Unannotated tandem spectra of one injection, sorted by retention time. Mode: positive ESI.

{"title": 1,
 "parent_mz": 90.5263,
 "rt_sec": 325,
 "peaks": [[79.0182,603],[87.0045,96],[88.0240,999]]}

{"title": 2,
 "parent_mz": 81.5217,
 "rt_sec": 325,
 "peaks": [[75.5069,32],[76.5153,34],[77.0197,43],[79.0187,999],[79.4985,16],[79.5181,39]]}

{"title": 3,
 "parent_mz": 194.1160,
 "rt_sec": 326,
 "peaks": [[89.0601,68],[99.9852,61],[135.0431,164],[151.0719,58],[152.9509,53],[170.9740,61],[177.1095,101],[179.9956,66],[181.1200,58],[194.1144,999]]}

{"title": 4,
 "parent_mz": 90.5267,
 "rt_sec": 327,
 "peaks": [[79.0187,228],[80.0179,90],[87.0055,207],[87.9057,38],[87.9442,46],[88.0241,999]]}

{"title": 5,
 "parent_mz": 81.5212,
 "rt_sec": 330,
 "peaks": [[76.5152,202],[79.0173,999]]}

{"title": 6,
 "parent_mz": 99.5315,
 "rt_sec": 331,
 "peaks": [[87.0022,999],[88.0231,576],[96.0078,259],[97.0293,353]]}

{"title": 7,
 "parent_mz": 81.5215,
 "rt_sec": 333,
 "peaks": [[79.0070,435],[79.0201,999],[79.5196,576]]}

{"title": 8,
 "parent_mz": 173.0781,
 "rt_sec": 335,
 "peaks": [[111.1198,78],[112.0474,44],[128.0006,57],[130.0079,78],[131.9294,120],[131.9820,73],[149.9179,50],[150.0139,248],[150.9605,44],[173.0771,999]]}

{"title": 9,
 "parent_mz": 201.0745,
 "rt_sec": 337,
 "peaks": [[116.9643,75],[132.9712,80],[144.0785,80],[158.0516,109],[160.9680,77],[166.0146,112],[167.0130,89],[177.9759,100],[183.9841,83],[201.0740,999]]}

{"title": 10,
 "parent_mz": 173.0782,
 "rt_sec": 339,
 "peaks": [[99.0105,85],[131.9514,81],[132.0018,101],[132.9588,101],[149.9586,116],[150.0087,267],[154.0849,89],[157.0175,89],[158.0686,97],[173.0775,999]]}

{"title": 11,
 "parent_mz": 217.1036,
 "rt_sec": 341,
 "peaks": [[81.0694,124],[134.8874,85],[134.9979,120],[174.9935,111],[175.0278,156],[176.0586,111],[194.9839,124],[199.1558,98],[208.9642,81],[217.1050,999]]}

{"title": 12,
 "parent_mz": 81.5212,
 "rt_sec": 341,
 "peaks": [[76.5175,209],[79.0188,999]]}

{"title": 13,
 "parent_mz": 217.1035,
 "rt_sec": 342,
 "peaks": [[81.0714,118],[132.9663,91],[138.0427,145],[160.9987,131],[164.0100,131],[174.9936,87],[195.0493,104],[197.0188,118],[204.0388,151],[217.1019,999]]}

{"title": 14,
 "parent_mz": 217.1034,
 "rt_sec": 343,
 "peaks": [[97.9927,107],[176.0182,94],[181.1335,104],[183.0950,88],[189.0476,110],[192.9509,104],[195.0817,110],[199.1149,97],[201.1137,107],[217.1010,999]]}

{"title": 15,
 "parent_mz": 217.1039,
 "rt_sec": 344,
 "peaks": [[100.9785,87],[116.9818,90],[133.9607,107],[165.9985,84],[174.9538,84],[176.1031,107],[187.9540,124],[190.0311,110],[192.9905,117],[217.1014,999]]}

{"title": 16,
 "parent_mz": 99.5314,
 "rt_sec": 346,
 "peaks": [[87.0052,928],[88.0036,626],[88.0225,414],[91.0107,131],[96.0082,999],[97.0117,373],[97.8601,202]]}

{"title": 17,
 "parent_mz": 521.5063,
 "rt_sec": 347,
 "peaks": [[140.1445,154],[168.9762,154],[202.1040,174],[216.1294,198],[223.0595,150],[278.9231,140],[371.7693,145],[498.4907,285],[507.4984,999],[519.0781,164]]}

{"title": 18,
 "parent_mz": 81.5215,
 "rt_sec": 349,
 "peaks": [[76.5147,348],[79.0188,999],[79.5191,140]]}

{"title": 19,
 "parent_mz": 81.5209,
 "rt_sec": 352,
 "peaks": [[76.5145,428],[79.0179,999]]}

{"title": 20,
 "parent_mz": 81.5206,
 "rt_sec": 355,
 "peaks": [[79.0191,999],[79.0420,54],[79.0801,71]]}

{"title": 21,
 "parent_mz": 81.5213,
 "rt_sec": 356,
 "peaks": [[76.5154,163],[79.0189,999]]}

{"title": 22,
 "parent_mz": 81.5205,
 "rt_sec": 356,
 "peaks": [[79.0184,999],[79.5220,237]]}

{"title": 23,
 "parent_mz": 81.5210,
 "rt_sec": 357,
 "peaks": [[78.8683,25],[79.0193,999],[79.0590,34],[79.0972,52]]}

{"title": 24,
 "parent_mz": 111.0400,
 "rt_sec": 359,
 "peaks": [[77.9988,218],[78.9998,168],[79.0196,96],[87.0048,999],[88.0243,586],[96.0087,443],[97.0095,174],[98.0028,135],[99.0152,117],[109.0058,126]]}

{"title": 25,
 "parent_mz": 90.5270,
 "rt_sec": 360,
 "peaks": [[79.0007,156],[79.0191,406],[79.0798,43],[87.0062,98],[88.0229,999]]}

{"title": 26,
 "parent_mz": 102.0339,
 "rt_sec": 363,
 "peaks": [[78.9790,24],[78.9912,23],[79.0190,560],[79.0420,20],[84.9608,24],[85.0289,29],[85.0605,21],[88.0233,999],[90.0215,30],[97.0313,72]]}

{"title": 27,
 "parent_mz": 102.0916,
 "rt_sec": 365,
 "peaks": [[79.0195,639],[79.0917,25],[87.9928,40],[88.0238,999],[89.0244,33],[97.0287,464],[100.0328,62],[102.0922,112]]}

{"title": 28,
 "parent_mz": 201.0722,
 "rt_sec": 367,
 "peaks": [[84.9548,71],[97.9745,90],[132.9808,77],[158.9614,74],[176.9770,77],[177.9381,112],[177.9577,298],[195.0172,115],[199.0790,93],[201.0734,999]]}

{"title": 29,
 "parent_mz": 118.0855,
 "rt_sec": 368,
 "peaks": [[98.9762,125],[118.0850,999]]}

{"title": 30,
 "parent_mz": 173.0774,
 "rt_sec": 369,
 "peaks": [[87.0003,90],[104.9917,80],[120.9666,111],[127.1158,97],[130.0472,114],[132.0146,107],[133.9329,107],[150.0162,117],[153.9852,80],[173.0770,999]]}

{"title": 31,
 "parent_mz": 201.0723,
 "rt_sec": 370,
 "peaks": [[132.9805,114],[143.0205,144],[155.1093,107],[158.9810,107],[159.9717,129],[161.0148,151],[178.9726,100],[195.9933,122],[198.0250,140],[201.0707,999]]}

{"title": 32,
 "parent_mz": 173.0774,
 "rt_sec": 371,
 "peaks": [[111.9886,52],[129.9896,45],[132.0053,118],[149.9394,78],[150.0119,178],[154.9595,58],[155.9754,128],[158.0527,43],[158.9944,45],[173.0766,999]]}

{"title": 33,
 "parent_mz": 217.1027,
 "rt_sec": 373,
 "peaks": [[98.0938,46],[139.0390,53],[153.9366,46],[158.0100,105],[162.0073,47],[163.0530,60],[194.9841,74],[196.0783,46],[208.0065,67],[217.1051,999]]}

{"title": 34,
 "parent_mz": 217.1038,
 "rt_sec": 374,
 "peaks": [[93.0724,103],[151.9313,100],[165.0075,82],[176.9795,93],[177.9877,86],[187.0755,89],[193.0948,110],[198.1400,86],[205.9824,117],[217.1033,999]]}

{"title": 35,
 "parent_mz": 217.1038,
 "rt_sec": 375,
 "peaks": [[119.0851,48],[143.0674,50],[158.0186,60],[173.0782,102],[176.0723,77],[187.0709,54],[192.9163,50],[193.1273,71],[214.0643,56],[217.1029,999]]}

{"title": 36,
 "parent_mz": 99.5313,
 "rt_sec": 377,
 "peaks": [[82.0654,188],[86.0043,201],[87.0048,720],[88.0058,999],[88.0248,169],[89.0017,78],[92.9476,169],[96.0109,214],[97.0100,415]]}

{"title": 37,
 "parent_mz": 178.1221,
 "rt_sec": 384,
 "peaks": [[119.0497,178],[121.0575,113],[130.9907,45],[134.0314,71],[137.9187,45],[141.0421,98],[171.0319,42],[175.0604,71],[178.1196,999]]}

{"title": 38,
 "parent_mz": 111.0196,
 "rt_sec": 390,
 "peaks": [[79.0217,222],[87.0047,825],[88.0064,274],[96.0095,370],[97.0114,999],[98.0012,164],[99.0133,168],[99.9491,132],[102.0361,203],[106.0135,293]]}

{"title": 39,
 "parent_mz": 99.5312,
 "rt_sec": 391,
 "peaks": [[75.9383,254],[86.0025,202],[87.0049,999],[88.0062,473],[88.0219,263],[89.0005,202],[95.9639,158],[96.0067,430],[97.0100,430]]}

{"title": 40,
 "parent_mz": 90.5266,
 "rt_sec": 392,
 "peaks": [[79.0186,447],[87.0025,257],[88.0060,200],[88.0231,999]]}

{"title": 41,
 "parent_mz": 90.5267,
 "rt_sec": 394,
 "peaks": [[74.9377,101],[78.0062,123],[79.0189,359],[87.0035,195],[88.0241,999],[88.1249,104],[89.0042,57]]}

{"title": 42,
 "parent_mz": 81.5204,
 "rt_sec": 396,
 "peaks": [[76.5160,272],[79.0173,999]]}

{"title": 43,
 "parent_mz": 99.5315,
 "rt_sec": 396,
 "peaks": [[74.9376,597],[87.0045,999],[88.0065,626],[88.0256,790],[96.0114,373],[97.0083,477],[98.0061,492]]}

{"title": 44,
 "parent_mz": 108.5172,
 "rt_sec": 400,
 "peaks": [[82.9981,222],[86.0074,999],[87.0031,237],[95.0120,474],[96.0097,548],[97.9916,207],[98.0136,377]]}

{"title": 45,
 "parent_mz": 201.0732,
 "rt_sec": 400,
 "peaks": [[129.0665,93],[143.9876,100],[159.9420,96],[167.1032,96],[168.0039,121],[176.9747,114],[177.9588,96],[179.0208,96],[179.1213,131],[201.0742,999]]}

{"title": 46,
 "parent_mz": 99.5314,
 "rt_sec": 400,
 "peaks": [[87.0055,999],[88.0034,111],[88.0232,345],[96.0105,321],[97.0101,555],[98.0085,187]]}

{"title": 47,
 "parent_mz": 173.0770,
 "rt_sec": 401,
 "peaks": [[92.9045,82],[97.0646,51],[130.0604,75],[131.0001,59],[132.0023,142],[149.9415,124],[149.9978,111],[150.0170,57],[156.9083,59],[173.0781,999]]}

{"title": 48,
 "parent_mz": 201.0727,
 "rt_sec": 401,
 "peaks": [[97.0640,77],[132.9915,74],[158.9695,77],[158.9901,74],[159.9486,87],[178.9788,95],[179.1006,74],[195.0211,122],[195.9492,85],[201.0712,999]]}

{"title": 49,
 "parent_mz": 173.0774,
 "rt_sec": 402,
 "peaks": [[131.9327,29],[132.0038,29],[132.1008,27],[149.9416,34],[153.9512,45],[154.9615,123],[157.9741,45],[161.0838,43],[173.0757,999]]}

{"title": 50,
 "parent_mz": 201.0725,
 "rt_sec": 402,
 "peaks": [[87.0349,80],[95.0782,56],[139.9996,67],[141.9922,54],[159.9697,108],[176.0224,54],[176.9697,54],[179.1214,88],[187.9008,129],[201.0717,999]]}

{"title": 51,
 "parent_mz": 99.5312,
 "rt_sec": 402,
 "peaks": [[87.0048,434],[88.0036,668],[95.0107,193],[96.0116,999],[96.0574,124],[97.0123,523],[98.0074,220]]}

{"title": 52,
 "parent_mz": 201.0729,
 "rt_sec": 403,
 "peaks": [[98.9760,110],[120.0593,127],[131.0873,110],[154.9480,140],[159.9699,241],[176.9879,131],[177.9577,174],[177.9799,119],[195.9625,114],[201.0716,999]]}

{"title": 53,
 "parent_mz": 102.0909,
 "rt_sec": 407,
 "peaks": [[79.0178,590],[83.9545,28],[88.0234,999],[88.0651,30],[97.0285,282],[100.0389,49],[102.0919,51]]}

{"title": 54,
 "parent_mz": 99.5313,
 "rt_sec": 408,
 "peaks": [[74.9394,226],[78.9973,464],[87.0033,606],[88.0237,309],[96.0095,999],[97.0111,500],[98.0042,511]]}

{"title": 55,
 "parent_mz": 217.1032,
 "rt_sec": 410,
 "peaks": [[152.9490,74],[154.0383,63],[172.0931,78],[176.9695,69],[181.1270,130],[192.9076,104],[194.9885,87],[200.9201,76],[215.0969,63],[217.1037,999]]}

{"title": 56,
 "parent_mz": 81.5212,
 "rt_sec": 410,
 "peaks": [[79.0185,999]]}

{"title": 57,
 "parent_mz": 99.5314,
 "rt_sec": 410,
 "peaks": [[77.9978,719],[78.9991,258],[83.9982,314],[87.0043,651],[88.0039,999],[89.0013,404],[96.0082,404],[97.0107,618],[97.9916,281]]}

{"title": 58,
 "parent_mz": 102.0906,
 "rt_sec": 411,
 "peaks": [[78.9725,46],[79.0188,700],[87.9993,41],[88.0237,999],[88.0998,26],[89.0250,32],[96.9708,40],[97.0276,361],[100.0345,32],[102.0930,96]]}

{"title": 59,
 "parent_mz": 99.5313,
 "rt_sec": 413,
 "peaks": [[88.0036,576],[96.0098,166],[97.0098,999],[97.9985,208]]}

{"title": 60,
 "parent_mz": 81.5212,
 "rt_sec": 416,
 "peaks": [[76.5168,106],[79.0188,999]]}

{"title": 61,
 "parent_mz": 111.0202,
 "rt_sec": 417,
 "peaks": [[87.0047,999],[88.0051,707],[88.0235,306],[96.0096,370],[97.0094,418],[97.0274,241],[99.0123,796],[100.0115,540],[106.0147,194],[109.0172,203]]}

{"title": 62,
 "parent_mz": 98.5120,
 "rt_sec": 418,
 "peaks": [[77.9975,475],[87.0054,999],[88.0072,491],[88.0261,435],[96.0110,250]]}

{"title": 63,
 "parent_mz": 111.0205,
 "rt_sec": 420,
 "peaks": [[78.0011,136],[87.0049,999],[88.0044,136],[88.0254,153],[96.0100,456],[97.0100,201],[97.0281,192],[99.0114,118],[100.0109,150],[106.0171,104]]}

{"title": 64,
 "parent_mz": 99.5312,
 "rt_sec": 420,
 "peaks": [[78.0003,149],[78.9981,121],[87.0055,924],[88.0075,103],[88.0209,201],[90.9466,93],[96.0086,383],[97.0106,999]]}

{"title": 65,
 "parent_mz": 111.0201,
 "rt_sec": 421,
 "peaks": [[77.9985,212],[79.0009,144],[79.0183,134],[87.0047,999],[88.0042,240],[88.0227,237],[96.0101,249],[97.0111,219],[99.0150,219],[109.0187,173]]}

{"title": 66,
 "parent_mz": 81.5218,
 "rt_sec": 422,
 "peaks": [[76.5169,258],[78.9974,112],[79.0186,999],[79.5197,106]]}

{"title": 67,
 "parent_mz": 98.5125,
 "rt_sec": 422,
 "peaks": [[77.9996,209],[87.0047,999],[87.9627,252],[88.0063,191],[96.0080,851],[97.0104,243]]}

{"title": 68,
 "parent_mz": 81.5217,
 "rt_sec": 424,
 "peaks": [[76.5142,193],[79.0187,999]]}

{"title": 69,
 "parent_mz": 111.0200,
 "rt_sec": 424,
 "peaks": [[79.0193,314],[87.0048,999],[88.0046,357],[88.0249,214],[96.0071,241],[97.0084,728],[97.0282,225],[99.0121,533],[106.0154,460],[109.0196,252]]}

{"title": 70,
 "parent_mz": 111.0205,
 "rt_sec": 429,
 "peaks": [[78.0012,106],[81.9595,153],[87.0055,999],[88.0043,171],[96.0102,369],[97.0079,298],[98.0126,125],[99.0131,319],[100.0125,208],[106.0138,272]]}

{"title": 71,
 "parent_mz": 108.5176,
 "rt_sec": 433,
 "peaks": [[76.9892,323],[78.0002,269],[82.9976,230],[87.0009,300],[87.0193,238],[96.0099,292],[96.0437,230],[97.0166,277],[98.0123,999],[107.0171,392]]}

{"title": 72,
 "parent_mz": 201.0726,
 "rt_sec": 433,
 "peaks": [[110.9762,70],[113.9548,66],[129.9812,77],[134.9970,68],[144.9222,140],[148.9806,79],[176.9696,99],[177.9795,90],[178.9745,66],[201.0721,999]]}

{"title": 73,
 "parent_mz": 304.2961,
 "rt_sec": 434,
 "peaks": [[113.0571,666],[158.9290,472],[168.0388,458],[197.0477,472],[212.2349,999],[219.9901,361],[230.9587,430],[256.8807,388],[273.0030,500],[294.9015,527]]}

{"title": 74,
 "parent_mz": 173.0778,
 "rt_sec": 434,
 "peaks": [[131.9295,72],[142.0207,79],[147.9973,65],[149.9268,53],[149.9415,53],[150.9395,65],[152.0236,62],[153.0561,67],[160.9555,65],[173.0785,999]]}

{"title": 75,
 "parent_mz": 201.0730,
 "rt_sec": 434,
 "peaks": [[76.9290,91],[99.0797,103],[116.9730,85],[138.9714,100],[156.9664,87],[161.9702,109],[177.9528,139],[177.9757,127],[195.0241,91],[201.0707,999]]}

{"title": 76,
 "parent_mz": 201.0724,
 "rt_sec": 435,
 "peaks": [[83.0867,63],[98.9708,54],[116.9853,54],[128.9509,61],[137.9582,56],[158.0404,75],[160.9482,65],[177.9550,58],[177.9810,128],[201.0700,999]]}

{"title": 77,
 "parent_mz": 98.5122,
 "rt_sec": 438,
 "peaks": [[78.0003,113],[78.9987,128],[82.9984,105],[87.0051,999],[88.0043,323],[93.0021,132],[95.0316,109],[96.0098,272],[97.0081,117]]}

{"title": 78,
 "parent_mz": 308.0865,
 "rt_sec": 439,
 "peaks": [[115.0686,408],[151.0357,387],[243.0158,559],[251.1145,398],[267.0596,806],[269.0205,398],[273.1222,430],[285.0703,999],[286.0742,634],[287.0687,440]]}

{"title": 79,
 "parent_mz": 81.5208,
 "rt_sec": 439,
 "peaks": [[79.0188,999]]}

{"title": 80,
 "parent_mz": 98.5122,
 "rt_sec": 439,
 "peaks": [[78.9994,402],[87.0036,999],[88.0052,975],[96.0086,695],[97.0106,560]]}

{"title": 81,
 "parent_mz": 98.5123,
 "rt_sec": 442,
 "peaks": [[81.9612,571],[86.0061,942],[87.0044,799],[87.0734,828],[88.0023,970],[95.0306,999],[97.0099,371]]}

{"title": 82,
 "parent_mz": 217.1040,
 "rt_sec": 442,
 "peaks": [[89.0569,54],[98.9778,50],[135.9277,81],[153.9373,52],[174.8978,61],[175.9519,50],[177.0096,48],[177.9606,54],[192.9789,59],[217.1024,999]]}

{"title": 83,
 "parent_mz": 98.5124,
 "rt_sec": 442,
 "peaks": [[78.0011,833],[87.0026,740],[88.0054,407],[88.9507,213],[96.0111,999],[97.0087,527]]}

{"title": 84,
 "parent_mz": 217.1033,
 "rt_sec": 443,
 "peaks": [[80.9475,61],[98.9742,73],[116.0017,57],[133.9296,234],[134.9310,97],[151.9393,87],[165.9763,65],[193.9490,81],[204.0099,63],[217.1020,999]]}

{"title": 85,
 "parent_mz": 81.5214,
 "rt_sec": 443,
 "peaks": [[76.5157,220],[79.0188,999]]}

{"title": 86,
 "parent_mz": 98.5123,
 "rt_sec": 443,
 "peaks": [[77.9997,213],[87.0041,999],[88.0046,200],[96.0094,599],[97.0069,193]]}

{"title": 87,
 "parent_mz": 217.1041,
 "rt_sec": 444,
 "peaks": [[98.9769,42],[131.0002,45],[133.9261,103],[151.9403,125],[151.9760,44],[176.9503,50],[194.9527,48],[206.0149,68],[215.0921,46],[217.1021,999]]}

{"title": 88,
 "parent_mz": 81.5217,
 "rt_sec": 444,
 "peaks": [[76.5163,168],[77.0193,113],[79.0188,999]]}

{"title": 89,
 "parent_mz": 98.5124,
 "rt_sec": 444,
 "peaks": [[77.9982,360],[78.9994,272],[87.0036,992],[90.9477,136],[96.0104,999],[97.0088,197]]}

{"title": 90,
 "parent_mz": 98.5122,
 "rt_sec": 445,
 "peaks": [[74.9367,103],[79.0017,202],[87.0037,999],[88.0038,603],[88.0205,99],[96.0097,689],[97.0090,439]]}

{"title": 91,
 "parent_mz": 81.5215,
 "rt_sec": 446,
 "peaks": [[79.0181,999]]}

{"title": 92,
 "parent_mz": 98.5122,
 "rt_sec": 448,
 "peaks": [[79.0187,302],[87.0049,999],[88.0044,98],[96.0093,256],[97.0096,181]]}

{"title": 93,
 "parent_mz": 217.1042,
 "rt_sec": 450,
 "peaks": [[115.9800,61],[140.0019,134],[158.0293,55],[166.0086,69],[178.0952,61],[192.1337,61],[198.1240,50],[206.9974,55],[211.9251,63],[217.1035,999]]}

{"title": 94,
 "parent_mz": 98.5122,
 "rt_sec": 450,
 "peaks": [[78.0023,197],[87.0046,999],[88.0051,179],[90.9470,105],[96.0123,351]]}

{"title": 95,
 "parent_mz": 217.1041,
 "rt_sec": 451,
 "peaks": [[133.9268,72],[134.0750,70],[173.0811,89],[177.0133,106],[185.1016,79],[192.9840,65],[193.1371,98],[199.1385,65],[213.0055,79],[217.1017,999]]}

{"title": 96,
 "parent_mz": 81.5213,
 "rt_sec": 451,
 "peaks": [[75.0132,245],[76.5156,316],[76.6269,90],[79.0184,999],[79.5224,213]]}

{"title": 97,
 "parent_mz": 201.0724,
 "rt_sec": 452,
 "peaks": [[98.0160,79],[116.9717,77],[125.9640,77],[133.9718,72],[141.9587,143],[152.0863,72],[158.9592,114],[177.9866,92],[195.9616,57],[201.0725,999]]}

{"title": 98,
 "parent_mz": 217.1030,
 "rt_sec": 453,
 "peaks": [[80.9490,162],[135.9285,62],[151.9424,185],[153.9353,53],[170.9935,68],[174.8517,94],[174.9514,70],[192.9136,79],[192.9873,113],[217.1052,999]]}

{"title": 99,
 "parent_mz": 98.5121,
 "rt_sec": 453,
 "peaks": [[74.9309,92],[77.9981,215],[87.0053,999],[88.0049,187],[89.0084,176],[96.0086,450],[97.0097,422]]}

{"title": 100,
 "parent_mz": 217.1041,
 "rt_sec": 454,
 "peaks": [[131.0067,112],[133.9284,69],[136.0882,74],[151.9379,143],[157.8969,67],[174.8975,88],[174.9808,114],[175.1062,69],[176.9582,119],[217.1035,999]]}

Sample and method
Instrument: maXis
Run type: blank
Data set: Steatohepatitis progresses to cancer via immunosuppression of HCC
MassIVE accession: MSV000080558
